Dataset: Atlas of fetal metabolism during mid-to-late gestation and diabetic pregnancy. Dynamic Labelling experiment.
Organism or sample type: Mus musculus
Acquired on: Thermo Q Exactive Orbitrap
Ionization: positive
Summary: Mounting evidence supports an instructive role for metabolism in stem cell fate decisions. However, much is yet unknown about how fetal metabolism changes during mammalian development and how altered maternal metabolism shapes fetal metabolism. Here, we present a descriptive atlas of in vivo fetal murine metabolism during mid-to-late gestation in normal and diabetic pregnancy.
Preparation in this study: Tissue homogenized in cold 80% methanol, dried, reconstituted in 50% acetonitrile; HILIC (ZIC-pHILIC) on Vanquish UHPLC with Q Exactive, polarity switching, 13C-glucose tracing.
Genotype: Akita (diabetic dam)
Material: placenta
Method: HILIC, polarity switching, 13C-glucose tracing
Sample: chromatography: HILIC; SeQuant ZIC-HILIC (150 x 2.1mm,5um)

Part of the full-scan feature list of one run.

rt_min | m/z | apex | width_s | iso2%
20.89 | 112.1161 | 3.7e3 | 26 | -
20.89 | 213.1227 | 3.5e3 | 36 | -
20.94 | 277.9565 | 9.3e3 | 281 | -
20.94 | 199.0958 | 4.3e3 | 150 | -
20.94 | 472.8651 | 4.3e3 | 114 | -
20.94 | 151.0750 | 4.2e3 | 131 | -
20.94 | 144.0362 | 3.8e3 | 81 | -
21.00 | 390.8757 | 1.1e4 | 427 | -
21.00 | 431.8892 | 8.7e3 | 160 | -
21.00 | 167.1426 | 3.9e3 | 36 | -
21.00 | 172.1095 | 3.5e3 | 26 | -
21.00 | 687.9225 | 3.3e3 | 52 | -
21.05 | 315.0785 | 1.3e4 | 124 | -
21.05 | 250.9933 | 1.2e4 | 281 | -
21.05 | 199.9968 | 6.8e3 | 321 | -
21.05 | 394.8885 | 6.2e3 | 287 | -
21.05 | 156.0023 | 5.3e3 | 261 | -
21.05 | 275.9224 | 4.7e3 | 180 | -
21.05 | 573.8179 | 4.6e3 | 111 | -
21.05 | 377.9324 | 4.2e3 | 166 | -
21.05 | 379.8984 | 4.1e3 | 427 | -
21.05 | 220.1321 | 4.0e3 | 56 | -
21.05 | 468.8527 | 3.7e3 | 65 | -
21.05 | 117.1022 | 3.7e3 | 134 | -
21.05 | 120.0555 | 3.6e3 | 75 | -
21.05 | 103.0867 | 3.4e3 | 108 | -
21.05 | 373.9435 | 3.2e3 | 36 | -
21.11 | 351.9360 | 4.1e4 | 387 | -
21.11 | 155.9899 | 3.3e4 | 278 | -
21.11 | 179.9899 | 2.8e4 | 387 | -
21.11 | 453.8698 | 1.5e4 | 274 | -
21.11 | 180.0022 | 1.3e4 | 287 | -
21.11 | 78.0134 | 1.2e4 | 219 | -
21.11 | 156.9864 | 1.2e4 | 251 | -
21.11 | 318.9377 | 1.2e4 | 437 | -
21.11 | 346.9806 | 8.0e3 | 251 | -
21.11 | 156.9739 | 7.9e3 | 170 | -
21.11 | 433.3292 | 7.1e3 | 196 | -
21.11 | 329.9540 | 5.9e3 | 193 | -
21.11 | 312.8987 | 5.8e3 | 314 | -
